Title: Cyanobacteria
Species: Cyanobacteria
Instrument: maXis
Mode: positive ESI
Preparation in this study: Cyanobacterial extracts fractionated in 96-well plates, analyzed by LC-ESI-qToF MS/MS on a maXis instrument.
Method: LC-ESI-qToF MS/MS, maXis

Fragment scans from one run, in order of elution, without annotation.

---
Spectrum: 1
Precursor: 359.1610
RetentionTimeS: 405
peak_list:
  357.205: 101
  341.209: 81
  314.182: 102
  313.178: 457
  301.175: 59
  289.180: 76
  279.189: 40
  274.179: 53
  273.180: 182
  272.175: 1000
  271.165: 60
  237.168: 44
  232.141: 207
  231.135: 558
  227.004: 42
  206.123: 43
  205.124: 106
  195.096: 75
  194.080: 40
  192.112: 96
  191.104: 49
  191.063: 53
  173.102: 57

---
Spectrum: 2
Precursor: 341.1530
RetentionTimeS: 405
peak_list:
  339.192: 1000
  338.304: 617
  324.252: 647
  303.234: 647
  301.149: 868
  301.079: 632
  293.200: 706
  292.023: 617
  291.231: 676
  284.173: 750
  282.920: 603
  277.252: 529
  275.172: 647
  270.135: 691
  245.097: 515
  224.913: 662
  219.075: 941
  207.071: 544
  191.074: 691
  175.111: 706
  168.140: 779
  163.088: 765
  131.080: 662
  125.132: 662

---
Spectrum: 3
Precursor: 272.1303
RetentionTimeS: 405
peak_list:
  270.316: 1000
  270.259: 62
  269.269: 66
  266.978: 55
  253.241: 72
  251.202: 56
  245.130: 59
  244.100: 56
  243.196: 66
  230.123: 60
  224.117: 66
  200.152: 67
  197.190: 50
  184.122: 69
  179.094: 50
  171.087: 52
  156.095: 56
  156.058: 72
  155.040: 66
  153.101: 65
  147.075: 59
  145.103: 70
  133.099: 52
  127.053: 98
  117.068: 73
  95.086: 52

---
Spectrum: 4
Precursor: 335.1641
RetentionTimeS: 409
peak_list:
  333.177: 123
  333.164: 127
  319.227: 116
  317.207: 382
  294.243: 184
  291.188: 118
  276.165: 213
  275.160: 998
  251.158: 114
  247.168: 158
  245.234: 129
  235.129: 831
  234.159: 1000
  233.153: 173
  217.145: 125
  210.121: 116
  206.127: 535
  205.120: 171
  194.123: 114
  193.115: 171
  181.086: 145
  179.107: 125
  170.107: 118
  163.106: 125
  161.097: 182
  147.069: 147
  141.071: 114
  110.034: 116

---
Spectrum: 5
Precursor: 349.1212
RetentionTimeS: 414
peak_list:
  347.270: 75
  347.217: 77
  338.228: 96
  331.839: 91
  310.203: 250
  309.204: 1000
  305.208: 130
  303.235: 75
  289.204: 84
  273.153: 72
  268.151: 88
  261.143: 144
  258.138: 79
  246.154: 77
  238.082: 70
  235.168: 89
  212.168: 70
  210.112: 89
  208.150: 109
  207.077: 70
  199.171: 70
  197.101: 77
  189.017: 77
  177.123: 77
  175.145: 81
  143.087: 88
  114.124: 88
  111.115: 86

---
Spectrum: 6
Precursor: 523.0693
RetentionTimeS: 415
peak_list:
  521.340: 419
  521.245: 410
  455.179: 393
  443.175: 513
  429.184: 504
  412.214: 573
  411.206: 966
  397.183: 666
  377.200: 427
  369.235: 393
  358.154: 453
  321.082: 427
  309.204: 470
  300.152: 419
  258.125: 393
  244.169: 393
  244.075: 1000
  240.094: 513
  237.113: 478
  230.158: 453
  218.060: 777
  180.115: 453
  176.103: 684
  165.133: 744
  161.097: 461
  148.988: 812
  137.133: 530
  89.061: 461

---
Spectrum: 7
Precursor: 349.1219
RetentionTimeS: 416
peak_list:
  347.214: 101
  338.228: 105
  311.201: 84
  310.209: 221
  309.203: 1000
  306.215: 101
  305.234: 77
  301.225: 101
  290.078: 86
  287.316: 90
  285.043: 97
  268.160: 81
  258.138: 97
  253.152: 79
  245.181: 101
  233.114: 96
  225.911: 79
  225.041: 88
  223.177: 81
  221.115: 103
  215.138: 79
  214.936: 96
  199.171: 75
  192.085: 75
  175.108: 79
  175.074: 86
  128.065: 79
  119.082: 81

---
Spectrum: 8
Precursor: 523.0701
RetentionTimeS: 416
peak_list:
  520.270: 254
  503.242: 210
  476.157: 391
  447.180: 283
  443.184: 348
  418.187: 221
  412.214: 427
  411.211: 1000
  403.156: 333
  398.194: 239
  397.185: 775
  357.161: 275
  309.201: 268
  304.074: 315
  286.215: 228
  277.216: 199
  258.088: 308
  245.170: 257
  245.084: 330
  244.077: 590
  219.064: 388
  218.061: 449
  205.135: 290
  204.049: 257
  161.996: 891
  148.989: 543
  124.123: 206
  90.977: 199

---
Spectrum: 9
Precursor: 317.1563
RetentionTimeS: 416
peak_list:
  315.224: 1000
  315.191: 270
  315.098: 277
  301.214: 324
  273.184: 266
  271.173: 191
  270.194: 205
  260.172: 201
  255.175: 507
  227.175: 295
  189.126: 237
  185.133: 450
  180.177: 241
  177.137: 191
  171.117: 316
  169.107: 180
  161.130: 198
  160.122: 212
  157.086: 180
  149.097: 176
  145.103: 403
  143.086: 173
  137.099: 230
  131.083: 338
  109.108: 191
  107.085: 266
  93.077: 194
  91.057: 227

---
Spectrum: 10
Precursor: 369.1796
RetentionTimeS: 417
peak_list:
  367.277: 176
  353.229: 104
  343.138: 112
  325.325: 101
  321.153: 109
  311.232: 115
  310.210: 221
  309.204: 1000
  291.197: 133
  283.272: 109
  282.171: 107
  267.076: 104
  265.142: 352
  249.113: 128
  245.118: 104
  239.136: 115
  237.048: 125
  235.128: 147
  215.056: 152
  209.121: 133
  194.128: 123
  188.120: 115
  161.094: 101
  151.045: 128
  144.000: 136
  141.076: 155
  121.043: 117
  107.073: 125

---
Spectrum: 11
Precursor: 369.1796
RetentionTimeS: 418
peak_list:
  367.282: 488
  366.982: 336
  345.202: 392
  344.951: 328
  335.208: 320
  325.088: 416
  317.016: 320
  310.205: 824
  309.202: 1000
  288.930: 408
  285.151: 528
  277.181: 456
  276.925: 352
  265.134: 664
  247.129: 408
  245.146: 344
  245.059: 384
  226.237: 368
  219.119: 392
  214.992: 472
  205.085: 424
  195.042: 408
  177.070: 432
  140.085: 424
  137.068: 400
  128.074: 336
  124.967: 496
  111.118: 336

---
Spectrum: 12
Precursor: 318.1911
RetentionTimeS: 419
peak_list:
  316.228: 536
  316.159: 702
  316.092: 417
  315.227: 583
  301.218: 530
  300.233: 530
  273.188: 709
  272.238: 483
  255.177: 1000
  247.169: 377
  244.164: 464
  239.182: 358
  207.141: 351
  204.087: 417
  199.150: 351
  187.147: 364
  180.176: 464
  175.115: 530
  174.136: 404
  173.130: 450
  159.121: 364
  151.074: 397
  145.107: 437
  136.110: 774
  133.067: 364
  131.087: 642
  109.065: 358
  105.072: 642

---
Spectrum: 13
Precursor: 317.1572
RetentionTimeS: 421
peak_list:
  315.223: 1000
  315.103: 149
  301.212: 193
  300.230: 265
  277.159: 131
  273.231: 136
  273.189: 210
  271.169: 168
  255.176: 339
  251.085: 136
  237.219: 131
  235.209: 233
  215.143: 149
  209.141: 149
  196.124: 136
  193.117: 146
  189.145: 144
  185.138: 193
  184.092: 141
  175.148: 158
  173.157: 129
  173.131: 131
  171.120: 139
  171.004: 213
  164.152: 134
  143.092: 131
  136.112: 327
  131.091: 131

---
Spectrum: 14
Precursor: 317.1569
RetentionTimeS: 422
peak_list:
  315.225: 1000
  315.162: 164
  301.214: 188
  300.240: 115
  291.231: 130
  273.198: 117
  239.173: 127
  236.203: 117
  235.204: 171
  228.153: 112
  227.180: 117
  217.195: 244
  199.109: 120
  195.122: 117
  179.101: 108
  177.096: 149
  173.094: 127
  171.113: 122
  163.088: 115
  143.087: 110
  141.076: 115
  132.095: 117
  129.094: 112
  128.067: 125
  123.092: 115
  121.096: 115
  119.083: 108
  109.103: 222

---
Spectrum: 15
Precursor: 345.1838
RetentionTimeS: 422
peak_list:
  343.217: 1000
  343.130: 296
  327.195: 320
  305.240: 288
  301.207: 392
  299.259: 304
  281.250: 632
  264.241: 440
  245.226: 328
  239.872: 400
  235.131: 312
  217.197: 368
  217.118: 384
  202.141: 304
  200.098: 432
  199.142: 328
  197.159: 328
  185.154: 376
  181.107: 432
  161.132: 312
  156.964: 288
  155.139: 288
  153.086: 336
  137.126: 384
  123.081: 416
  113.102: 320
  111.088: 352
  91.051: 400

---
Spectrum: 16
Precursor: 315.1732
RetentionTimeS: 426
peak_list:
  313.206: 333
  313.126: 320
  300.222: 333
  282.244: 422
  280.262: 299
  275.102: 286
  247.044: 381
  245.040: 306
  243.097: 320
  236.212: 320
  232.132: 340
  227.132: 401
  218.192: 306
  190.895: 340
  187.152: 327
  186.130: 333
  173.133: 1000
  166.057: 361
  155.179: 388
  151.072: 333
  138.122: 306
  133.126: 292
  131.089: 279
  131.013: 299
  129.984: 333
  128.143: 286
  117.070: 320
  107.085: 286

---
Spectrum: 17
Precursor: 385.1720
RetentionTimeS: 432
peak_list:
  383.218: 80
  367.212: 88
  316.198: 71
  315.194: 123
  315.113: 43
  309.242: 67
  300.188: 71
  299.195: 135
  298.191: 1000
  297.182: 191
  288.889: 45
  261.147: 63
  258.155: 73
  257.152: 484
  250.119: 48
  244.143: 94
  241.116: 42
  221.115: 43
  219.139: 51
  218.130: 98
  217.120: 70
  215.140: 44
  214.135: 53
  178.096: 107
  177.088: 116
  176.089: 50
  123.049: 57
  100.077: 44

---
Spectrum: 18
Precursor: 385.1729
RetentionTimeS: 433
peak_list:
  367.223: 51
  340.198: 46
  339.193: 130
  315.193: 112
  299.194: 133
  298.191: 1000
  297.182: 67
  261.145: 53
  258.155: 89
  257.150: 499
  244.145: 43
  218.126: 69
  217.121: 51
  181.084: 44
  178.098: 79
  177.089: 71

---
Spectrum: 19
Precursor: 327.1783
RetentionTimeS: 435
peak_list:
  286.309: 427
  284.208: 372
  283.204: 782
  281.190: 966
  265.198: 519
  254.196: 324
  239.180: 283
  211.109: 362
  209.128: 341
  207.115: 290
  201.167: 594
  199.148: 454
  187.148: 304
  185.134: 393
  183.116: 577
  173.133: 410
  171.116: 362
  159.116: 676
  157.101: 341
  147.119: 375
  145.101: 590
  143.086: 758
  141.072: 393
  135.117: 314
  131.086: 1000
  128.061: 335
  119.085: 345
  117.070: 300

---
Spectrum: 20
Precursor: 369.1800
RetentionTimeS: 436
peak_list:
  367.224: 1000
  332.198: 43
  319.225: 61
  316.226: 56
  310.191: 49
  309.199: 74
  293.204: 45
  281.112: 41
  267.167: 63
  264.183: 42
  263.161: 135
  159.115: 48
  149.937: 42

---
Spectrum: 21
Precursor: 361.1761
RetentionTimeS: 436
peak_list:
  359.348: 62
  343.220: 101
  306.182: 171
  281.194: 69
  280.192: 59
  275.193: 292
  274.191: 1000
  265.164: 61
  260.172: 59
  237.144: 63
  236.135: 75
  235.130: 364
  233.150: 138
  224.128: 96
  223.130: 179
  180.101: 61
  173.092: 63
  171.113: 59
  169.104: 104
  168.094: 71
  165.092: 114
  163.073: 83
  161.093: 149
  159.122: 66
  150.097: 63
  137.816: 59
  135.122: 61
  107.052: 58

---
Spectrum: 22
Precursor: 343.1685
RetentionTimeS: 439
peak_list:
  327.228: 550
  323.260: 254
  281.192: 1000
  274.166: 233
  263.178: 438
  247.171: 392
  239.175: 221
  237.164: 317
  223.146: 217
  211.131: 221
  211.108: 275
  203.142: 550
  201.124: 246
  188.112: 238
  180.104: 296
  169.103: 342
  161.096: 383
  159.116: 517
  147.116: 688
  145.100: 229
  143.087: 263
  141.069: 287
  137.095: 213
  120.058: 225
  118.078: 213
  109.065: 317
  95.088: 225
  85.093: 271

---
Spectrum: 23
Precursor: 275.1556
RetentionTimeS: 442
peak_list:
  273.304: 416
  273.150: 873
  273.090: 440
  257.189: 1000
  254.068: 416
  248.205: 448
  243.156: 384
  229.161: 376
  225.184: 440
  219.099: 448
  183.911: 440
  179.150: 424
  165.053: 360
  161.137: 432
  159.113: 448
  149.847: 424
  145.102: 360
  142.080: 400
  135.080: 448
  134.113: 360
  133.100: 672
  131.088: 728
  128.063: 456
  120.065: 496
  119.084: 640
  117.072: 656
  91.055: 360
  79.903: 456

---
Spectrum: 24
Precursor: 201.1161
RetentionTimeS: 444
peak_list:
  199.185: 78
  199.140: 81
  198.136: 68
  183.138: 80
  178.075: 61
  174.120: 75
  173.118: 224
  172.088: 78
  160.098: 63
  158.955: 65
  157.096: 86
  156.112: 131
  155.107: 1000
  154.991: 69
  141.069: 71
  137.094: 80
  125.097: 100
  119.087: 217
  117.075: 88
  111.079: 72
  110.104: 83
  109.101: 679
  104.922: 69
  101.059: 74
  95.090: 86
  94.080: 78
  91.055: 204
  82.966: 69

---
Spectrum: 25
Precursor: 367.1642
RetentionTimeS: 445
peak_list:
  365.268: 426
  365.218: 228
  329.174: 1000
  321.129: 259
  313.114: 284
  280.140: 254
  268.161: 289
  260.150: 325
  259.146: 259
  245.134: 305
  237.150: 228
  235.128: 294
  233.040: 264
  230.082: 249
  223.061: 289
  197.098: 345
  185.055: 223
  182.078: 228
  181.095: 391
  167.159: 269
  160.106: 244
  148.991: 264
  147.078: 264
  139.074: 228
  139.051: 345
  134.114: 340
  117.075: 310
  94.080: 360

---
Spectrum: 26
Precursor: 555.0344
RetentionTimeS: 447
peak_list:
  479.165: 45
  478.155: 237
  477.159: 221
  476.159: 1000
  443.173: 80
  413.208: 78
  412.212: 83
  411.209: 363
  273.201: 50
  259.090: 63
  258.094: 65
  244.163: 44
  161.997: 40

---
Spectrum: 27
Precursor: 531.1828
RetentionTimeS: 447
peak_list:
  529.310: 200
  500.248: 152
  499.245: 148
  497.268: 150
  481.230: 131
  456.164: 135
  455.183: 254
  454.179: 1000
  392.021: 143
  389.229: 148
  382.175: 112
  373.731: 129
  361.227: 123
  343.283: 110
  313.062: 181
  280.087: 162
  249.118: 487
  248.109: 108
  235.135: 166
  234.089: 189
  232.125: 108
  229.118: 243
  220.079: 195
  196.058: 125
  192.102: 148
  188.143: 148
  182.060: 108
  141.022: 108

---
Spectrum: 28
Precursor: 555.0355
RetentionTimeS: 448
peak_list:
  553.363: 47
  553.274: 48
  479.156: 71
  478.159: 166
  477.162: 306
  476.159: 1000
  443.176: 109
  413.211: 77
  412.211: 151
  411.206: 397
  329.131: 44
  286.214: 78
  258.093: 174
  244.073: 80
  218.064: 46
  205.049: 44
  161.997: 74
  148.991: 49

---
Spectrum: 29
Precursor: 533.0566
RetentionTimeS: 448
peak_list:
  531.419: 91
  531.271: 213
  499.237: 89
  457.182: 118
  456.176: 178
  455.180: 468
  454.177: 1000
  406.229: 84
  394.023: 99
  361.226: 109
  317.240: 75
  313.058: 281
  289.171: 81
  280.086: 241
  265.137: 121
  249.185: 77
  249.121: 224
  248.106: 118
  234.094: 110
  233.116: 99
  232.116: 103
  220.075: 111
  206.058: 201
  193.096: 78
  180.051: 78
  167.043: 156
  166.033: 116
  127.009: 77

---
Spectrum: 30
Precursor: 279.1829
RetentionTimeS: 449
peak_list:
  259.201: 396
  249.178: 342
  241.156: 309
  239.214: 329
  235.202: 638
  235.147: 329
  231.171: 376
  223.141: 429
  210.101: 356
  207.204: 295
  204.179: 436
  199.998: 315
  197.132: 289
  193.940: 389
  179.147: 356
  161.133: 396
  161.098: 336
  152.116: 329
  150.052: 309
  149.132: 369
  145.099: 329
  139.113: 416
  137.063: 1000
  137.042: 322
  133.099: 289
  125.061: 376
  123.079: 376
  88.042: 295

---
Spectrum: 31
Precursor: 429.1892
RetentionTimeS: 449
peak_list:
  415.206: 378
  413.226: 370
  409.235: 394
  407.245: 464
  387.218: 323
  384.227: 362
  383.213: 756
  380.932: 354
  364.908: 354
  361.234: 1000
  360.229: 354
  359.165: 315
  339.148: 315
  330.174: 409
  323.191: 315
  316.131: 323
  291.201: 362
  277.183: 417
  265.077: 346
  257.148: 409
  248.144: 339
  233.129: 480
  229.126: 323
  223.123: 441
  209.098: 362
  173.061: 370
  158.061: 339
  151.072: 394

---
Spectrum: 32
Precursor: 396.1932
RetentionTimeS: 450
peak_list:
  394.248: 144
  394.211: 539
  393.249: 757
  393.210: 163
  380.275: 247
  377.116: 198
  353.194: 188
  347.246: 198
  338.712: 243
  329.250: 193
  324.146: 213
  321.208: 243
  320.226: 683
  319.224: 1000
  316.202: 193
  286.169: 208
  259.951: 257
  245.169: 173
  239.066: 173
  230.097: 287
  207.095: 188
  185.152: 272
  165.123: 173
  165.051: 257
  161.130: 247
  148.115: 178
  136.989: 233
  133.102: 183

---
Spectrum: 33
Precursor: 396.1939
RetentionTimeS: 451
peak_list:
  394.269: 312
  394.208: 228
  393.310: 326
  393.252: 447
  393.207: 219
  381.255: 186
  377.742: 186
  351.219: 172
  341.203: 205
  333.245: 200
  321.233: 195
  321.204: 172
  320.235: 209
  319.223: 1000
  247.164: 191
  241.067: 251
  239.140: 181
  237.110: 172
  223.130: 214
  219.088: 214
  209.105: 223
  205.101: 247
  203.046: 177
  199.076: 191
  195.137: 195
  181.121: 177
  148.111: 247
  144.077: 223

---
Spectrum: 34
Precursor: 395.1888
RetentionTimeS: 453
peak_list:
  393.301: 426
  393.212: 1000
  392.241: 426
  379.285: 574
  378.247: 489
  366.314: 585
  354.201: 468
  353.167: 702
  350.116: 479
  349.324: 500
  328.251: 489
  326.139: 415
  296.308: 447
  265.176: 787
  253.192: 574
  235.166: 447
  219.118: 468
  179.137: 426
  176.836: 553
  166.091: 649
  158.094: 394
  147.134: 681
  145.061: 511
  133.100: 415
  131.083: 415
  129.072: 447
  120.987: 553
  104.062: 532

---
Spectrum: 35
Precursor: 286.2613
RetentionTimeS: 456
peak_list:
  284.330: 500
  284.296: 711
  268.295: 1000
  267.160: 553
  265.157: 500
  225.133: 579
  224.101: 632
  221.185: 579
  220.941: 474
  217.193: 566
  209.116: 434
  203.180: 684
  201.166: 487
  187.032: 684
  175.988: 513
  173.133: 711
  161.136: 500
  160.135: 803
  137.143: 882
  121.060: 487

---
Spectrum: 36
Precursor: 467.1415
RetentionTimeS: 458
peak_list:
  465.299: 516
  419.224: 240
  411.729: 207
  351.161: 251
  328.108: 295
  326.109: 1000
  278.105: 793
  248.140: 335
  247.138: 727
  246.129: 480
  232.119: 400
  219.104: 247
  218.097: 516
  215.163: 225
  205.091: 327
  204.083: 400
  197.105: 218
  192.081: 437
  190.071: 204
  166.068: 193
  165.061: 284
  164.054: 200
  153.058: 287
  152.049: 567
  151.044: 302
  148.005: 254
  138.037: 789
  125.029: 786

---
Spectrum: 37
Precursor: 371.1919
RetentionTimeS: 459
peak_list:
  369.377: 201
  369.236: 546
  368.340: 173
  368.231: 377
  355.267: 197
  340.177: 217
  339.315: 173
  326.243: 181
  325.338: 197
  323.936: 181
  317.774: 177
  310.217: 321
  309.217: 1000
  308.020: 201
  305.261: 237
  289.176: 173
  265.212: 193
  251.208: 177
  243.071: 189
  226.841: 257
  205.085: 309
  196.115: 185
  147.079: 185
  146.098: 185
  142.083: 177
  141.960: 205
  131.088: 233
  107.086: 177

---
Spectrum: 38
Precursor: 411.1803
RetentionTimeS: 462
peak_list:
  394.242: 60
  393.238: 223
  383.221: 66
  366.212: 155
  365.209: 718
  353.210: 120
  342.216: 104
  341.208: 426
  325.209: 169
  324.205: 1000
  323.198: 252
  303.226: 54
  295.167: 94
  287.162: 79
  284.170: 112
  283.166: 334
  270.159: 88
  244.143: 192
  243.136: 99
  205.116: 54
  204.109: 99
  203.104: 779
  190.098: 59
  167.069: 51
  164.081: 146
  163.072: 99
  123.040: 52
  110.035: 144

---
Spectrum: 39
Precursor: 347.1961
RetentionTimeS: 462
peak_list:
  345.233: 949
  326.873: 627
  323.189: 627
  302.216: 763
  287.176: 645
  265.189: 627
  263.180: 1000
  251.202: 831
  237.148: 729
  234.127: 678
  229.158: 797
  203.126: 780
  197.133: 645
  189.865: 899
  187.157: 712
  161.134: 797
  161.106: 746
  155.106: 780
  155.084: 712
  150.040: 933
  135.006: 729
  133.100: 780
  131.083: 678
  117.076: 729
  109.066: 627

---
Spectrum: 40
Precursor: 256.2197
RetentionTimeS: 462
peak_list:
  238.148: 522
  225.118: 836
  223.208: 538
  223.122: 866
  213.072: 522
  211.084: 791
  201.135: 552
  193.089: 1000
  189.166: 672
  174.132: 567
  161.088: 567
  158.147: 821
  157.097: 762
  157.068: 762
  151.059: 687
  145.136: 642
  144.083: 717
  139.112: 657
  133.103: 762
  123.116: 597
  99.081: 657
  93.953: 567

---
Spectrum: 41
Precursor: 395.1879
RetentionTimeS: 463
peak_list:
  393.238: 1000
  377.234: 103
  355.263: 187
  335.174: 115
  330.187: 105
  305.149: 110
  304.226: 103
  293.179: 131
  285.183: 151
  281.115: 126
  249.061: 110
  246.134: 115
  245.142: 118
  239.024: 128
  231.159: 110
  215.072: 172
  214.116: 133
  199.111: 108
  197.136: 128
  187.122: 123
  177.093: 138
  163.072: 123
  159.097: 103
  158.104: 149
  157.102: 118
  147.077: 108
  143.088: 146
  108.081: 138

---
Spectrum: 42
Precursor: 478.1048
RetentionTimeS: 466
peak_list:
  476.362: 556
  475.339: 470
  475.302: 556
  474.284: 478
  469.835: 426
  459.289: 435
  433.242: 687
  431.187: 556
  411.244: 1000
  400.222: 417
  398.211: 756
  367.239: 826
  366.234: 695
  365.202: 417
  353.207: 626
  322.210: 487
  305.170: 452
  284.203: 426
  249.124: 435
  235.115: 409
  189.169: 435
  181.087: 435
  179.063: 452
  154.129: 426
  148.053: 478
  147.079: 426
  145.104: 426
  122.102: 417

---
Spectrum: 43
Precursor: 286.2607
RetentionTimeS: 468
peak_list:
  284.322: 475
  284.289: 394
  284.206: 455
  268.198: 525
  265.731: 384
  263.090: 475
  262.094: 434
  243.174: 374
  243.141: 455
  223.173: 394
  223.146: 434
  219.216: 505
  201.160: 1000
  166.089: 465
  163.146: 495
  162.973: 545
  159.114: 364
  156.088: 626
  133.105: 495
  130.071: 414
  119.084: 444
  105.094: 475
  92.065: 434
  53.004: 374

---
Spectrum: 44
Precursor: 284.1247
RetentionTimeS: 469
peak_list:
  265.206: 516
  264.186: 338
  259.161: 315
  245.164: 377
  239.188: 346
  235.081: 300
  227.015: 400
  220.192: 408
  199.108: 323
  197.127: 408
  195.118: 346
  193.097: 323
  184.118: 308
  183.115: 308
  181.099: 385
  171.120: 362
  168.088: 369
  165.070: 369
  163.029: 315
  156.092: 315
  155.085: 1000
  154.074: 308
  147.074: 346
  143.086: 492
  141.072: 323
  129.066: 300
  105.068: 385
  94.073: 392

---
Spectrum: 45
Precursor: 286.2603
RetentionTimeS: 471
peak_list:
  284.335: 580
  284.297: 797
  284.213: 710
  267.205: 551
  244.137: 507
  243.134: 652
  239.194: 536
  238.127: 681
  235.869: 638
  227.177: 638
  220.118: 580
  212.152: 638
  201.163: 841
  199.113: 594
  168.110: 1000
  142.069: 609
  133.100: 826
  131.081: 536
  127.144: 696
  117.075: 638
  105.067: 580

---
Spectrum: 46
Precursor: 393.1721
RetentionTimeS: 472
peak_list:
  391.234: 640
  390.264: 459
  379.232: 388
  375.182: 406
  365.326: 514
  360.278: 352
  353.238: 378
  347.260: 459
  344.267: 459
  327.156: 685
  319.156: 352
  308.144: 468
  305.168: 415
  295.259: 441
  267.213: 342
  266.066: 352
  243.134: 433
  243.066: 370
  222.184: 378
  201.158: 396
  165.088: 378
  155.851: 388
  150.136: 396
  149.021: 415
  147.084: 378
  145.105: 1000
  120.088: 532
  109.103: 424

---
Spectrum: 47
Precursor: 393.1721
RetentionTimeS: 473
peak_list:
  391.312: 605
  390.730: 605
  377.250: 581
  375.205: 581
  366.228: 593
  347.869: 679
  347.266: 605
  309.140: 1000
  308.140: 679
  305.247: 617
  286.166: 679
  284.173: 716
  255.230: 617
  253.114: 630
  251.054: 692
  214.108: 630
  202.872: 581
  188.073: 568
  187.109: 617
  172.955: 617
  162.138: 568
  160.095: 667
  158.110: 581
  151.034: 729
  150.024: 593
  149.025: 926
  117.067: 568
  109.064: 655

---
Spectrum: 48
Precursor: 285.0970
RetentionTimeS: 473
peak_list:
  283.265: 840
  283.203: 1000
  270.148: 700
  267.205: 660
  266.257: 700
  253.209: 820
  246.994: 840
  243.171: 900
  241.162: 960
  239.206: 760
  237.127: 900
  235.036: 780
  208.994: 720
  206.161: 840
  187.155: 880
  177.072: 720
  173.083: 700
  172.965: 740
  171.076: 980
  149.134: 740
  145.100: 780
  109.064: 740

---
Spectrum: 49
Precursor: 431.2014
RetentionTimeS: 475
peak_list:
  429.144: 1000
  388.275: 414
  386.235: 545
  385.229: 711
  375.285: 372
  364.258: 338
  363.246: 600
  353.248: 338
  352.262: 379
  351.250: 703
  347.249: 345
  311.077: 538
  281.175: 345
  277.185: 338
  274.156: 338
  248.177: 359
  235.133: 635
  230.153: 421
  213.119: 421
  202.039: 338
  199.150: 407
  195.081: 400
  192.992: 400
  184.070: 331
  171.117: 331
  167.088: 372
  153.090: 407
  141.070: 331

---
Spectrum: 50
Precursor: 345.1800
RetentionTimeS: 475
peak_list:
  343.223: 651
  329.249: 363
  324.259: 252
  303.185: 273
  301.219: 1000
  283.204: 333
  265.199: 394
  245.189: 263
  243.168: 273
  242.070: 323
  215.180: 257
  201.171: 257
  199.113: 495
  191.146: 263
  189.134: 252
  163.112: 278
  157.103: 273
  153.021: 263
  149.095: 409
  149.057: 313
  147.116: 465
  147.085: 278
  143.085: 384
  131.087: 404
  129.070: 242
  116.042: 268
  115.045: 298
  105.070: 247

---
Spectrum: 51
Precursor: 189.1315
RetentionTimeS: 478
peak_list:
  185.048: 452
  180.115: 468
  171.107: 428
  166.089: 532
  164.095: 363
  161.131: 694
  159.072: 355
  153.036: 371
  150.082: 484
  149.121: 387
  148.955: 379
  148.119: 355
  147.114: 1000
  146.115: 524
  145.923: 363
  145.100: 403
  135.946: 379
  133.100: 920
  130.076: 403
  128.086: 444
  121.968: 371
  119.087: 403
  117.070: 371
  109.101: 815
  107.086: 904
  105.940: 435
  105.069: 694
  92.067: 419
